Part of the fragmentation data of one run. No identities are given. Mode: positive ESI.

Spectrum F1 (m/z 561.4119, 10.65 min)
561.4099 ... 59 / 559.3860 ... 13 / 559.1274 ... 100 / 537.1840 ... 12 / 536.9882 ... 12 / 525.3154 ... 18 / 387.9615 ... 11 / 370.3544 ... 21 / 321.2393 ... 13 / 298.8895 ... 16 / 286.0489 ... 15 / 249.8990 ... 12 / 249.0716 ... 10 / 227.0890 ... 12 / 208.8685 ... 15 / 167.0359 ... 14 / 159.1237 ... 12 / 109.1017 ... 10

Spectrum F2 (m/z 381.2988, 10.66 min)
381.3035 ... 100 / 379.3079 ... 7 / 358.1974 ... 18 / 357.1874 ... 10 / 339.1797 ... 11 / 335.1404 ... 8 / 286.8030 ... 7 / 251.1190 ... 12 / 215.0167 ... 10 / 209.0827 ... 9 / 199.0267 ... 13 / 189.0005 ... 7 / 187.0078 ... 19 / 170.9937 ... 17 / 139.0088 ... 7 / 135.9824 ... 9 / 116.0713 ... 8 / 99.0449 ... 8

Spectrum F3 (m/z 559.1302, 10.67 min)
559.1339 ... 100 / 557.3734 ... 10 / 517.4291 ... 5 / 497.0311 ... 5 / 477.1265 ... 5 / 457.0875 ... 5 / 452.6837 ... 5 / 372.1111 ... 5 / 355.1415 ... 5 / 337.2356 ... 5 / 283.1890 ... 7 / 281.1711 ... 5 / 280.9131 ... 7 / 279.0529 ... 5 / 272.9233 ... 5 / 254.9317 ... 5 / 242.9042 ... 6 / 119.0872 ... 7

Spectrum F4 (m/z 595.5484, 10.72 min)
595.5524 ... 100 / 593.5184 ... 3 / 593.4377 ... 4 / 578.5405 ... 3 / 577.5334 ... 7 / 557.4552 ... 4 / 543.4794 ... 2 / 391.1528 ... 2 / 331.2977 ... 5 / 327.2713 ... 3 / 296.2874 ... 4 / 251.0952 ... 2 / 241.1813 ... 3 / 232.8457 ... 2 / 184.0697 ... 4 / 135.1122 ... 4 / 107.0873 ... 3 / 99.0632 ... 3

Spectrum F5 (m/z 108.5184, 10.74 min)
107.0137 ... 20 / 106.0176 ... 72 / 98.9618 ... 14 / 98.0141 ... 100 / 97.0094 ... 43 / 96.9579 ... 8 / 96.8904 ... 10 / 96.0090 ... 20 / 89.9048 ... 14 / 88.0046 ... 20 / 86.0059 ... 22 / 84.0107 ... 14

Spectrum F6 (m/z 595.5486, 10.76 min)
595.5509 ... 100 / 592.3054 ... 13 / 578.5646 ... 14 / 556.3376 ... 15 / 457.7891 ... 16 / 455.8419 ... 17 / 446.3542 ... 13 / 423.2674 ... 13 / 391.1947 ... 27 / 390.1575 ... 13 / 363.0621 ... 11 / 298.0700 ... 11 / 281.1412 ... 12 / 203.1779 ... 11 / 176.9994 ... 13 / 134.9621 ... 11 / 121.0983 ... 11 / 81.0704 ... 17

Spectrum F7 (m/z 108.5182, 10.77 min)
107.0131 ... 18 / 98.0135 ... 18 / 97.0107 ... 16 / 96.0107 ... 15 / 89.0070 ... 19 / 88.0045 ... 100 / 77.9960 ... 5

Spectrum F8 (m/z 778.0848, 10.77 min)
778.0834 ... 10 / 736.0377 ... 31 / 696.0048 ... 6 / 694.9979 ... 21 / 693.9907 ... 100 / 662.0423 ... 7 / 579.9727 ... 6 / 561.9776 ... 20 / 506.2149 ... 6 / 502.3839 ... 8 / 301.0570 ... 7 / 277.9597 ... 7 / 232.8700 ... 6 / 228.9274 ... 10 / 197.9597 ... 10 / 195.1024 ... 6 / 184.0739 ... 24 / 123.0395 ... 8

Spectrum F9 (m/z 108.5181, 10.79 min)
106.0140 ... 34 / 98.0138 ... 87 / 97.0086 ... 18 / 88.0074 ... 29 / 87.0038 ... 100 / 79.9397 ... 9 / 78.0001 ... 19

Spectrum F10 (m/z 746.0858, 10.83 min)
568.4331 ... 8 / 567.9249 ... 8 / 567.4315 ... 10 / 566.9360 ... 12 / 566.4285 ... 20 / 433.2497 ... 22 / 388.7818 ... 10 / 388.2766 ... 46 / 387.7790 ... 57 / 387.2755 ... 100 / 385.7838 ... 9 / 383.3020 ... 13 / 382.3035 ... 13 / 359.3162 ... 13 / 341.3061 ... 20 / 267.2688 ... 13 / 208.9962 ... 8 / 184.0733 ... 10

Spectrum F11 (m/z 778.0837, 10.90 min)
775.5423 ... 13 / 775.4678 ... 11 / 757.5195 ... 13 / 737.0389 ... 14 / 736.0327 ... 23 / 694.9875 ... 17 / 693.9924 ... 100 / 508.7565 ... 10 / 507.2299 ... 9 / 429.9590 ... 23 / 281.1043 ... 9 / 253.9862 ... 12 / 246.0139 ... 9 / 244.9244 ... 9 / 216.9527 ... 10 / 199.0616 ... 10 / 192.9965 ... 9 / 184.0736 ... 100

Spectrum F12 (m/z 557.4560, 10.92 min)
557.4630 ... 100 / 555.3555 ... 12 / 466.3382 ... 11 / 460.1255 ... 13 / 363.2585 ... 13 / 301.2169 ... 17 / 263.2016 ... 14 / 262.2454 ... 12 / 232.2269 ... 11 / 207.2132 ... 14 / 187.0273 ... 12 / 185.1329 ... 11 / 185.0282 ... 17 / 155.1125 ... 13 / 155.0728 ... 11 / 133.0863 ... 11 / 131.0830 ... 21 / 95.0842 ... 25

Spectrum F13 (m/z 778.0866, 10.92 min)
774.5142 ... 13 / 737.0532 ... 9 / 736.0398 ... 35 / 694.9935 ... 9 / 693.9901 ... 84 / 561.9815 ... 11 / 541.9675 ... 14 / 392.4485 ... 9 / 374.1782 ... 8 / 303.8351 ... 10 / 297.9377 ... 11 / 289.0292 ... 9 / 246.9202 ... 10 / 243.9454 ... 15 / 242.8370 ... 8 / 234.9609 ... 9 / 184.0727 ... 100 / 153.0088 ... 9

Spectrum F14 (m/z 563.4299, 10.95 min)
563.4351 ... 100 / 561.3077 ... 7 / 560.3844 ... 7 / 511.2372 ... 7 / 341.2599 ... 7 / 339.2556 ... 38 / 337.1751 ... 8 / 293.0615 ... 7 / 277.2161 ... 7 / 266.9637 ... 8 / 247.1692 ... 19 / 203.0320 ... 10 / 189.1650 ... 8 / 167.1087 ... 7 / 153.0227 ... 6 / 121.1033 ... 8 / 97.0484 ... 6 / 81.0704 ... 8

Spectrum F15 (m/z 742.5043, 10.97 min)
742.4979 ... 52 / 636.7766 ... 5 / 423.2138 ... 5 / 407.0197 ... 6 / 353.2751 ... 5 / 343.0014 ... 5 / 329.1503 ... 5 / 271.0935 ... 5 / 238.1200 ... 6 / 228.1398 ... 6 / 213.1079 ... 5 / 199.0936 ... 6 / 197.0509 ... 5 / 189.0202 ... 5 / 185.0802 ... 15 / 184.0728 ... 100 / 145.1038 ... 5 / 86.0951 ... 6

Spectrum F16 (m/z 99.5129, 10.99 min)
98.0092 ... 24 / 97.0105 ... 100 / 89.0034 ... 17 / 88.0054 ... 77 / 79.9936 ... 5 / 78.9986 ... 8

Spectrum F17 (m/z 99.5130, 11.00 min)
98.0071 ... 47 / 97.0104 ... 100 / 93.0042 ... 3 / 89.0031 ... 14 / 88.0044 ... 59 / 87.0035 ... 4 / 79.9968 ... 5 / 78.9988 ... 10

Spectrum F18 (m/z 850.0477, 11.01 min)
850.0463 ... 16 / 809.0095 ... 18 / 808.0006 ... 100 / 675.9766 ... 10 / 411.9402 ... 3 / 359.9482 ... 4 / 319.9355 ... 3 / 299.9348 ... 4 / 246.9218 ... 5 / 245.9377 ... 5 / 227.9256 ... 3 / 184.0750 ... 18 / 175.9882 ... 4

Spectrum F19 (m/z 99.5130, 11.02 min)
98.0078 ... 15 / 97.0104 ... 100 / 89.0026 ... 17 / 88.0049 ... 46 / 83.9967 ... 8 / 78.9995 ... 16

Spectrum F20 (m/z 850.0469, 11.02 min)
850.0456 ... 23 / 810.0036 ... 4 / 809.0040 ... 15 / 808.0000 ... 100 / 676.9864 ... 6 / 675.9769 ... 6 / 563.9686 ... 4 / 319.9349 ... 5 / 245.9368 ... 3 / 228.9080 ... 4 / 184.0756 ... 11

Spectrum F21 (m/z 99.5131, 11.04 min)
98.0069 ... 44 / 97.0109 ... 100 / 89.0029 ... 25 / 88.0052 ... 42 / 78.9999 ... 11

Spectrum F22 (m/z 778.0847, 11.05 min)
778.0869 ... 8 / 736.0447 ... 15 / 694.9897 ... 13 / 693.9942 ... 61 / 597.4333 ... 6 / 561.9667 ... 11 / 521.9564 ... 9 / 480.9290 ... 6 / 462.7101 ... 7 / 441.7546 ... 6 / 359.0255 ... 8 / 338.9260 ... 8 / 253.0994 ... 6 / 252.9746 ... 6 / 236.9614 ... 6 / 219.1616 ... 6 / 184.0748 ... 100 / 167.0586 ... 6

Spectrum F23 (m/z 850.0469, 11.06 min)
850.0467 ... 23 / 810.0181 ... 4 / 809.0019 ... 20 / 808.0010 ... 100 / 675.9888 ... 5 / 299.9321 ... 4 / 184.0757 ... 8 / 175.9909 ... 3

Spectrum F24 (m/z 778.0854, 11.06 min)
778.0891 ... 16 / 737.0379 ... 10 / 736.0333 ... 39 / 694.9963 ... 17 / 693.9903 ... 100 / 561.9734 ... 7 / 450.9365 ... 10 / 449.9543 ... 10 / 368.9821 ... 7 / 317.9369 ... 12 / 275.9709 ... 7 / 271.0958 ... 8 / 237.0198 ... 7 / 225.9317 ... 14 / 216.0489 ... 7 / 184.0737 ... 73 / 125.0004 ... 14 / 123.0805 ... 12

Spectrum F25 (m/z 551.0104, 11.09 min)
538.5129 ... 22 / 537.9939 ... 100 / 537.0005 ... 68 / 529.4928 ... 25 / 528.9897 ... 22 / 528.4971 ... 18 / 528.0336 ... 16 / 527.9896 ... 72 / 509.9552 ... 17 / 504.3484 ... 18 / 481.0018 ... 18 / 471.9891 ... 20 / 319.0867 ... 13 / 272.0592 ... 14 / 267.1238 ... 15 / 247.9321 ... 15 / 115.9638 ... 37 / 95.0099 ... 29

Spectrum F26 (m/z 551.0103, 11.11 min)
538.0110 ... 19 / 537.4910 ... 12 / 536.9957 ... 100 / 533.3937 ... 13 / 530.4456 ... 16 / 529.0060 ... 26 / 527.9921 ... 58 / 498.9855 ... 12 / 491.2978 ... 19 / 482.1501 ... 25 / 459.4230 ... 12 / 459.0332 ... 13 / 238.1823 ... 13 / 184.8053 ... 12 / 133.9821 ... 12 / 123.0824 ... 12 / 111.1178 ... 12 / 75.0246 ... 13

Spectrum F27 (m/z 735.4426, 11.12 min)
735.4498 ... 100 / 674.8808 ... 6 / 632.9625 ... 5 / 603.3354 ... 6 / 588.1591 ... 6 / 529.2800 ... 6 / 457.2570 ... 8 / 456.7718 ... 5 / 450.3027 ... 6 / 449.2772 ... 6 / 424.7047 ... 5 / 324.0493 ... 6 / 282.9000 ... 5 / 223.9403 ... 5 / 184.0752 ... 21 / 180.8747 ... 6 / 180.0521 ... 6 / 179.1016 ... 5

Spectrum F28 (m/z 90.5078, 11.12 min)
88.0068 ... 100 / 87.0036 ... 35 / 81.9804 ... 66

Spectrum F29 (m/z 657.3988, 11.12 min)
655.3917 ... 17 / 654.3986 ... 61 / 653.3848 ... 13 / 546.0638 ... 15 / 527.2584 ... 19 / 472.2034 ... 15 / 471.2015 ... 28 / 452.2595 ... 13 / 448.7527 ... 14 / 415.1779 ... 27 / 406.2371 ... 15 / 379.2093 ... 25 / 324.1528 ... 17 / 323.1514 ... 46 / 225.0648 ... 14 / 212.1348 ... 12 / 184.0744 ... 100 / 163.1116 ... 56

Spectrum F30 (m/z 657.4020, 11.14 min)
655.3906 ... 25 / 654.3969 ... 26 / 615.8289 ... 18 / 584.3418 ... 16 / 492.1116 ... 21 / 472.2138 ... 23 / 444.7787 ... 16 / 403.0746 ... 16 / 379.2070 ... 42 / 273.1896 ... 17 / 203.9920 ... 23 / 203.1458 ... 19 / 185.0762 ... 20 / 184.0740 ... 100 / 167.0908 ... 16 / 163.1110 ... 34 / 157.1022 ... 16 / 87.0453 ... 20

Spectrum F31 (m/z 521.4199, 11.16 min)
519.4024 ... 54 / 519.3235 ... 51 / 505.4391 ... 58 / 504.4137 ... 84 / 503.4055 ... 100 / 483.3818 ... 75 / 479.2841 ... 64 / 458.2921 ... 39 / 359.2922 ... 40 / 355.2739 ... 54 / 347.3096 ... 45 / 277.1457 ... 52 / 263.2062 ... 37 / 250.1908 ... 40 / 237.1209 ... 40 / 184.0768 ... 77 / 175.1516 ... 79 / 159.1145 ... 77

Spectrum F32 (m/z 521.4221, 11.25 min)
521.4270 ... 48 / 519.3008 ... 48 / 504.4166 ... 79 / 503.4056 ... 60 / 487.4057 ... 46 / 485.3916 ... 52 / 470.4209 ... 64 / 468.3959 ... 43 / 405.3860 ... 60 / 391.4032 ... 43 / 391.3600 ... 44 / 347.2943 ... 92 / 275.2751 ... 46 / 235.1708 ... 50 / 184.0747 ... 100 / 171.1147 ... 72 / 137.1002 ... 68 / 83.0867 ... 43

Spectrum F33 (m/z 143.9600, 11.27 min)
132.9682 ... 25 / 131.9630 ... 89 / 126.9575 ... 11 / 121.9668 ... 100 / 118.9669 ... 15 / 118.0689 ... 18 / 116.9726 ... 33 / 115.9641 ... 55 / 103.9563 ... 13 / 101.0736 ... 33 / 98.9592 ... 5 / 86.1046 ... 15 / 86.0591 ... 9 / 84.9360 ... 10 / 83.0852 ... 21

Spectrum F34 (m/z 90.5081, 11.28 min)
89.0043 ... 35 / 88.0070 ... 100 / 87.0088 ... 24 / 83.9957 ... 24 / 78.9985 ... 32

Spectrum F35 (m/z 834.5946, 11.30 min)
817.5998 ... 18 / 816.6043 ... 20 / 816.5666 ... 19 / 807.9954 ... 10 / 654.5402 ... 14 / 510.4891 ... 19 / 493.4833 ... 39 / 492.4811 ... 100 / 475.4731 ... 12 / 474.4613 ... 10 / 326.1716 ... 11 / 319.9321 ... 12 / 264.2676 ... 60 / 254.2488 ... 38 / 253.2655 ... 10 / 237.2408 ... 18 / 236.2388 ... 85 / 184.0749 ... 48

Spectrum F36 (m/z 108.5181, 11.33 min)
107.0145 ... 65 / 106.0153 ... 73 / 98.9984 ... 11 / 98.0149 ... 100 / 97.0406 ... 14 / 97.0105 ... 57 / 96.0127 ... 12 / 93.0026 ... 11 / 92.9647 ... 17 / 88.0051 ... 34 / 79.9962 ... 12 / 78.9943 ... 5

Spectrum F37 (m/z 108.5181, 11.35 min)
106.0147 ... 56 / 99.0198 ... 14 / 98.0128 ... 100 / 97.0124 ... 53 / 88.0079 ... 29 / 80.9419 ... 19 / 78.9978 ... 18 / 77.0202 ... 14

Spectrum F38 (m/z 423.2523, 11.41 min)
402.2300 ... 22 / 401.2426 ... 16 / 400.2478 ... 60 / 398.2280 ... 22 / 397.2270 ... 37 / 396.2298 ... 24 / 395.2325 ... 100 / 379.2126 ... 54 / 378.2250 ... 31 / 377.2198 ... 54 / 361.2005 ... 38 / 359.2080 ... 82 / 341.2035 ... 43 / 189.0113 ... 26 / 184.9848 ... 21 / 173.0136 ... 17 / 143.0018 ... 36 / 131.0003 ... 16

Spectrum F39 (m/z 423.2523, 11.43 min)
402.2307 ... 17 / 400.2387 ... 14 / 397.2291 ... 33 / 396.2325 ... 28 / 395.2328 ... 100 / 379.2121 ... 17 / 377.2190 ... 80 / 361.2082 ... 19 / 359.2163 ... 32 / 341.1943 ... 34 / 243.0885 ... 14 / 191.0220 ... 14 / 189.0053 ... 27 / 185.0100 ... 14 / 174.9919 ... 14 / 158.9963 ... 23 / 157.0133 ... 15 / 153.0262 ... 14

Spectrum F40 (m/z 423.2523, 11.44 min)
421.2213 ... 24 / 395.2311 ... 100 / 379.2220 ... 30 / 377.2220 ... 75 / 360.2163 ... 18 / 359.2153 ... 51 / 341.1999 ... 37 / 203.0224 ... 15 / 198.9981 ... 16 / 191.0023 ... 16 / 184.9854 ... 15 / 179.0035 ... 20 / 176.9843 ... 27 / 173.0135 ... 24 / 171.9934 ... 16 / 161.0004 ... 16 / 158.9947 ... 27 / 158.9715 ... 19

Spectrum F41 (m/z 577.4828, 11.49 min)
577.4797 ... 64 / 575.4694 ... 39 / 559.4777 ... 100 / 557.4533 ... 44 / 539.4434 ... 57 / 461.3767 ... 41 / 389.3498 ... 33 / 353.7038 ... 34 / 297.1996 ... 33 / 279.2419 ... 43 / 261.2241 ... 42 / 219.2144 ... 49 / 185.1226 ... 56 / 184.0703 ... 46 / 158.9965 ... 34 / 119.0851 ... 50 / 105.0714 ... 61 / 81.0728 ... 56

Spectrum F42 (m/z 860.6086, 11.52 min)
858.5916 ... 8 / 844.6115 ... 5 / 843.5859 ... 12 / 842.5922 ... 23 / 741.1583 ... 4 / 685.4418 ... 4 / 536.4994 ... 7 / 519.4946 ... 23 / 518.4942 ... 42 / 501.4905 ... 4 / 476.7857 ... 4 / 280.2623 ... 7 / 263.2585 ... 25 / 262.2538 ... 100 / 262.1581 ... 4 / 250.2527 ... 12 / 185.0756 ... 10 / 184.0742 ... 32

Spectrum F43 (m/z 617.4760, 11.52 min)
617.4762 ... 100 / 615.4537 ... 13 / 539.9956 ... 10 / 475.9948 ... 11 / 427.7514 ... 6 / 393.9732 ... 14 / 339.2543 ... 7 / 336.9465 ... 6 / 331.9543 ... 11 / 327.9612 ... 6 / 309.9529 ... 10 / 288.9333 ... 8 / 287.0070 ... 6 / 245.9357 ... 11 / 184.0736 ... 14 / 184.0476 ... 7 / 140.1180 ... 6 / 104.1101 ... 9

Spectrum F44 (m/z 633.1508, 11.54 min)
633.1517 ... 100 / 631.3929 ... 6 / 629.5405 ... 3 / 573.1595 ... 2 / 567.3583 ... 4 / 548.6340 ... 4 / 494.5178 ... 3 / 447.1184 ... 3 / 373.1052 ... 8 / 371.1053 ... 6 / 357.0714 ... 3 / 356.0737 ... 5 / 355.0640 ... 3 / 237.2400 ... 3 / 235.1121 ... 2 / 209.1284 ... 4 / 201.1639 ... 3 / 155.9991 ... 3

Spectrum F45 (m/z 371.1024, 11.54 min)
369.2632 ... 19 / 356.0747 ... 37 / 355.0738 ... 100 / 335.7269 ... 17 / 331.3065 ... 68 / 328.2124 ... 15 / 320.8261 ... 15 / 299.0643 ... 15 / 285.0168 ... 59 / 272.9931 ... 15 / 266.9952 ... 30 / 192.9960 ... 15 / 184.0709 ... 22 / 155.1449 ... 14 / 120.0626 ... 14 / 111.1169 ... 15 / 91.0593 ... 23 / 77.0059 ... 13

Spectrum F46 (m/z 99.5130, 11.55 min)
98.0072 ... 30 / 97.0101 ... 100 / 93.0026 ... 6 / 91.8832 ... 3 / 89.0037 ... 13 / 88.0046 ... 50 / 83.9965 ... 8 / 79.9973 ... 9 / 79.0005 ... 7

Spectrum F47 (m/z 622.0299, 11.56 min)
622.0312 ... 100 / 620.4896 ... 3 / 619.4922 ... 4 / 618.4792 ... 11 / 579.3572 ... 3 / 541.0175 ... 3 / 540.0070 ... 6 / 477.9934 ... 3 / 475.9927 ... 4 / 414.9555 ... 3 / 393.9795 ... 4 / 331.9534 ... 3 / 308.1946 ... 3 / 248.9129 ... 3 / 247.9319 ... 6 / 246.9193 ... 4 / 245.9416 ... 6 / 227.9324 ... 3

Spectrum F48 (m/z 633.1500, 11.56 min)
633.1521 ... 100 / 631.4645 ... 3 / 576.4888 ... 3 / 445.1199 ... 3 / 374.1010 ... 5 / 373.1452 ... 3 / 373.1007 ... 9 / 359.0722 ... 4 / 357.0694 ... 6 / 301.0599 ... 5 / 299.0713 ... 3 / 281.0535 ... 4 / 226.0454 ... 7 / 225.0457 ... 5 / 223.0678 ... 3 / 184.0775 ... 3 / 165.0873 ... 3 / 149.0490 ... 4

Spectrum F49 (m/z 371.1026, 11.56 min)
356.0894 ... 14 / 355.0728 ... 100 / 349.3091 ... 31 / 331.3108 ... 89 / 313.2900 ... 14 / 285.0104 ... 85 / 267.0013 ... 49 / 207.0035 ... 28 / 184.0726 ... 16 / 149.0453 ... 14 / 124.0420 ... 14 / 119.0517 ... 20 / 117.0737 ... 23 / 101.0434 ... 23 / 99.0629 ... 24 / 95.0174 ... 15 / 85.0776 ... 17 / 77.0077 ... 20

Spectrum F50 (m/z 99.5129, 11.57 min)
98.0047 ... 19 / 97.0100 ... 100 / 96.9856 ... 8 / 94.9443 ... 3 / 93.9989 ... 5 / 89.0032 ... 21 / 88.0052 ... 77 / 83.9975 ... 9 / 83.0865 ... 5 / 78.9988 ... 24 / 76.9328 ... 5

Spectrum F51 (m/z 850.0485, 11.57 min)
850.0464 ... 26 / 830.5685 ... 6 / 810.0051 ... 7 / 809.0082 ... 19 / 807.9998 ... 100 / 675.9838 ... 8 / 563.9810 ... 3 / 431.9576 ... 4 / 339.9438 ... 3 / 337.9462 ... 4 / 248.9176 ... 5 / 245.9351 ... 7 / 227.9245 ... 6 / 212.9161 ... 4 / 185.0798 ... 4 / 184.0730 ... 28

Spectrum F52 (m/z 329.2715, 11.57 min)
313.3017 ... 10 / 294.0464 ... 13 / 286.9098 ... 10 / 282.9066 ... 17 / 281.8977 ... 13 / 265.2714 ... 17 / 264.8926 ... 21 / 264.2673 ... 31 / 237.2448 ... 11 / 236.2364 ... 42 / 221.0082 ... 12 / 184.0740 ... 100 / 133.9750 ... 10 / 133.1018 ... 11 / 128.0670 ... 11 / 125.0004 ... 28 / 117.0732 ... 12 / 110.1034 ... 11

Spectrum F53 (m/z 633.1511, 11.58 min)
633.1505 ... 100 / 631.4213 ... 13 / 513.0707 ... 6 / 493.2332 ... 6 / 423.6937 ... 6 / 373.1018 ... 13 / 371.0973 ... 17 / 301.0704 ... 8 / 290.1171 ... 7 / 270.8727 ... 7 / 269.0341 ... 7 / 268.8736 ... 8 / 225.0527 ... 7 / 221.1208 ... 6 / 217.0213 ... 7 / 207.0658 ... 6 / 184.0707 ... 9 / 180.0009 ... 7

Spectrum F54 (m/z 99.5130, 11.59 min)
98.0072 ... 28 / 97.0097 ... 100 / 93.0042 ... 6 / 89.0016 ... 10 / 88.0051 ... 52 / 83.9966 ... 11 / 79.9982 ... 6 / 78.9993 ... 10

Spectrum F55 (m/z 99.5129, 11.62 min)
98.0080 ... 29 / 97.0102 ... 100 / 89.0029 ... 6 / 88.0050 ... 62 / 83.9955 ... 8 / 79.9975 ... 4 / 79.0004 ... 4

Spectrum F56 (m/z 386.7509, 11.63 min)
376.7422 ... 9 / 376.2394 ... 39 / 375.7437 ... 29 / 375.2425 ... 80 / 373.7407 ... 13 / 367.2298 ... 17 / 366.7429 ... 11 / 366.2335 ... 15 / 361.8184 ... 12 / 358.2345 ... 15 / 357.7283 ... 10 / 357.2278 ... 44 / 294.1617 ... 12 / 288.1461 ... 13 / 281.1306 ... 14 / 280.1502 ... 17 / 185.0808 ... 12 / 184.0757 ... 100

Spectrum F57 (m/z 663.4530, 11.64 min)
663.4517 ... 100 / 608.3981 ... 29 / 607.3904 ... 56 / 552.3191 ... 13 / 551.3275 ... 35 / 496.2639 ... 27 / 495.2654 ... 85 / 441.2088 ... 18 / 440.2123 ... 39 / 439.2095 ... 35 / 383.1429 ... 50 / 328.0828 ... 19 / 327.0773 ... 51 / 291.2668 ... 14 / 255.0687 ... 13 / 251.0473 ... 14 / 188.0103 ... 13 / 184.0724 ... 22

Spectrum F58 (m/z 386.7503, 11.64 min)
385.1494 ... 8 / 376.7363 ... 13 / 375.7414 ... 14 / 375.2398 ... 31 / 364.7426 ... 9 / 357.7306 ... 11 / 327.6950 ... 10 / 294.1503 ... 11 / 290.1379 ... 12 / 251.9193 ... 9 / 222.9723 ... 10 / 215.8883 ... 13 / 184.0751 ... 100 / 177.1577 ... 7 / 172.9942 ... 9 / 140.9849 ... 8 / 95.0856 ... 13 / 86.0945 ... 7

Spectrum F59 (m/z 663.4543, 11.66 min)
663.4509 ... 55 / 607.3846 ... 34 / 552.3394 ... 18 / 551.3247 ... 28 / 513.0809 ... 13 / 496.2659 ... 29 / 495.2672 ... 100 / 439.2028 ... 27 / 429.0861 ... 19 / 384.1431 ... 21 / 383.1427 ... 17 / 369.3498 ... 19 / 328.0734 ... 12 / 327.0787 ... 50 / 251.0472 ... 30 / 184.0740 ... 38 / 149.0426 ... 13 / 137.0107 ... 11

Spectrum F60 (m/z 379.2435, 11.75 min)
371.2318 ... 5 / 370.7394 ... 9 / 370.2316 ... 6 / 370.2027 ... 5 / 338.3382 ... 7 / 336.6992 ... 7 / 320.1708 ... 5 / 318.1812 ... 7 / 293.1544 ... 5 / 260.2443 ... 11 / 251.1242 ... 12 / 232.2064 ... 6 / 218.1893 ... 6 / 185.0778 ... 4 / 184.0737 ... 100 / 181.9962 ... 4 / 124.9989 ... 12 / 123.1165 ... 5

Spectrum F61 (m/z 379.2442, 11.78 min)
379.2468 ... 59 / 371.7390 ... 8 / 371.2366 ... 14 / 370.7450 ... 20 / 370.2402 ... 32 / 368.7353 ... 5 / 335.1989 ... 4 / 318.1740 ... 8 / 260.2353 ... 10 / 252.1189 ... 9 / 251.1235 ... 25 / 236.2319 ... 4 / 185.0777 ... 6 / 184.0741 ... 100 / 183.0266 ... 4 / 125.0025 ... 4 / 109.1014 ... 5 / 86.0977 ... 6

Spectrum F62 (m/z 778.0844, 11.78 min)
778.0922 ... 5 / 775.5770 ... 4 / 775.5316 ... 4 / 774.5546 ... 4 / 758.5448 ... 5 / 757.5500 ... 7 / 756.5632 ... 14 / 740.4598 ... 4 / 736.0353 ... 10 / 693.9902 ... 27 / 518.5029 ... 4 / 474.4740 ... 5 / 449.9560 ... 4 / 283.9969 ... 6 / 277.9286 ... 4 / 185.0749 ... 4 / 184.0745 ... 100 / 125.0030 ... 3

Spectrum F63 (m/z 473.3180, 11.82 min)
473.3192 ... 54 / 471.3348 ... 8 / 471.2248 ... 6 / 418.2614 ... 21 / 417.2545 ... 61 / 362.1993 ... 35 / 361.2457 ... 6 / 361.1935 ... 100 / 306.1302 ... 6 / 305.1318 ... 42 / 250.0716 ... 10 / 249.0677 ... 62 / 189.0028 ... 6 / 184.0732 ... 7 / 180.9617 ... 6 / 170.9962 ... 6 / 163.0929 ... 6 / 125.0970 ... 6

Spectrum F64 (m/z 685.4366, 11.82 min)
685.4381 ... 100 / 683.3660 ... 5 / 682.8657 ... 5 / 597.9344 ... 9 / 596.3554 ... 5 / 592.4687 ... 5 / 544.3263 ... 5 / 525.3001 ... 8 / 378.2092 ... 5 / 311.1484 ... 6 / 294.7935 ... 5 / 249.0501 ... 5 / 246.0617 ... 5 / 223.0725 ... 5 / 203.0310 ... 7 / 184.0763 ... 51 / 180.0045 ... 5 / 138.9632 ... 6

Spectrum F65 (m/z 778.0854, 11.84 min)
778.0779 ... 13 / 776.5800 ... 7 / 757.5656 ... 10 / 756.5459 ... 16 / 737.0430 ... 5 / 736.0483 ... 12 / 701.5473 ... 5 / 694.9915 ... 7 / 693.9919 ... 82 / 561.9678 ... 4 / 518.4913 ... 8 / 283.9967 ... 5 / 243.9444 ... 5 / 185.0764 ... 4 / 184.0742 ... 100 / 104.1087 ... 7 / 93.0697 ... 4 / 86.0965 ... 7

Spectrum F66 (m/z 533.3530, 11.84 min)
496.3076 ... 3 / 495.3021 ... 32 / 475.3291 ... 8 / 474.3213 ... 35 / 473.3181 ... 100 / 430.2199 ... 3 / 418.2599 ... 20 / 417.2586 ... 45 / 363.2038 ... 5 / 362.1966 ... 25 / 361.1950 ... 75 / 306.1333 ... 9 / 305.1317 ... 42 / 282.2802 ... 4 / 250.0632 ... 3 / 249.0665 ... 39 / 105.0701 ... 3

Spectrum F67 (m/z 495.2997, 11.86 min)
495.3011 ... 100 / 493.2199 ... 2 / 493.1772 ... 2 / 492.7900 ... 2 / 442.7986 ... 2 / 419.7199 ... 2 / 399.7986 ... 2 / 375.0005 ... 2 / 323.1406 ... 2 / 298.1276 ... 2 / 295.1161 ... 2 / 247.0345 ... 2 / 233.9328 ... 2 / 192.8277 ... 2 / 184.0725 ... 2 / 151.1462 ... 2 / 140.9916 ... 2 / 105.1084 ... 2

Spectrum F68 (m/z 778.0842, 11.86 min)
776.5735 ... 6 / 757.5518 ... 9 / 757.4807 ... 6 / 756.5456 ... 7 / 737.0451 ... 9 / 736.0349 ... 33 / 695.0022 ... 17 / 693.9932 ... 59 / 449.9593 ... 6 / 429.9525 ... 5 / 317.9417 ... 6 / 245.9342 ... 6 / 228.9069 ... 5 / 223.9337 ... 5 / 185.0776 ... 8 / 184.0745 ... 100 / 124.9992 ... 8 / 86.0974 ... 6

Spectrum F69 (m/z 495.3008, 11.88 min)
495.3005 ... 100 / 493.2327 ... 4 / 486.2262 ... 2 / 451.7625 ... 2 / 430.7117 ... 2 / 421.1837 ... 2 / 410.7077 ... 2 / 334.0983 ... 2 / 322.1502 ... 2 / 267.1195 ... 2 / 259.1697 ... 4 / 242.0894 ... 2 / 229.0435 ... 2 / 184.0743 ... 5 / 179.0729 ... 2 / 178.9850 ... 2 / 137.0537 ... 2 / 104.1086 ... 3

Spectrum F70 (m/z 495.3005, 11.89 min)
495.3005 ... 100 / 493.3687 ... 7 / 478.3193 ... 7 / 426.6948 ... 7 / 424.1029 ... 7 / 407.4300 ... 7 / 393.9795 ... 7 / 344.0305 ... 6 / 297.0119 ... 7 / 243.1107 ... 8 / 184.0757 ... 9 / 165.0529 ... 7 / 154.9975 ... 8 / 131.0884 ... 7 / 115.9536 ... 7 / 95.0877 ... 6 / 85.0995 ... 7 / 83.0874 ... 7

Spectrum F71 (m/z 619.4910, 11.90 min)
619.4884 ... 100 / 617.4834 ... 42 / 617.4276 ... 8 / 569.7632 ... 7 / 558.0181 ... 14 / 540.0041 ... 21 / 477.9945 ... 9 / 477.0060 ... 7 / 415.9707 ... 7 / 351.9550 ... 8 / 339.2529 ... 22 / 329.9557 ... 12 / 290.9294 ... 7 / 287.9503 ... 6 / 269.9335 ... 9 / 267.9409 ... 8 / 247.9321 ... 17 / 224.9605 ... 6

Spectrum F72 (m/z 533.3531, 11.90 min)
531.3387 ... 14 / 530.4273 ... 10 / 474.3276 ... 43 / 473.3194 ... 100 / 425.7195 ... 10 / 418.2543 ... 15 / 417.2562 ... 61 / 379.2494 ... 10 / 368.6793 ... 10 / 362.2001 ... 17 / 361.1927 ... 91 / 306.1260 ... 12 / 305.1283 ... 21 / 282.2813 ... 45 / 254.2094 ... 11 / 249.0943 ... 11 / 249.0667 ... 21 / 104.1121 ... 10

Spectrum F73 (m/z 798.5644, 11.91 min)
798.5655 ... 8 / 783.5726 ... 7 / 782.5710 ... 19 / 781.5572 ... 14 / 780.5512 ... 24 / 284.0005 ... 4 / 185.0775 ... 5 / 184.0743 ... 100 / 125.0006 ... 4

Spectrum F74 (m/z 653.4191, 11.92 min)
651.4152 ... 21 / 594.3897 ... 12 / 438.1256 ... 12 / 425.3507 ... 11 / 405.3689 ... 15 / 393.1988 ... 48 / 392.2000 ... 38 / 391.1998 ... 100 / 376.1835 ... 13 / 367.2705 ... 11 / 354.1734 ... 12 / 272.0685 ... 14 / 233.0492 ... 11 / 201.0425 ... 14 / 189.0048 ... 15 / 173.9806 ... 11 / 155.0076 ... 10 / 140.9774 ... 10

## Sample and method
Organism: Homo sapiens
MS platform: maXis 4G
Preparation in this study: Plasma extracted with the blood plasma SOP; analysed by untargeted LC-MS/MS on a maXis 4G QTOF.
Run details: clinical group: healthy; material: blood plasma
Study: Nobel twin study blood plasma
Accession: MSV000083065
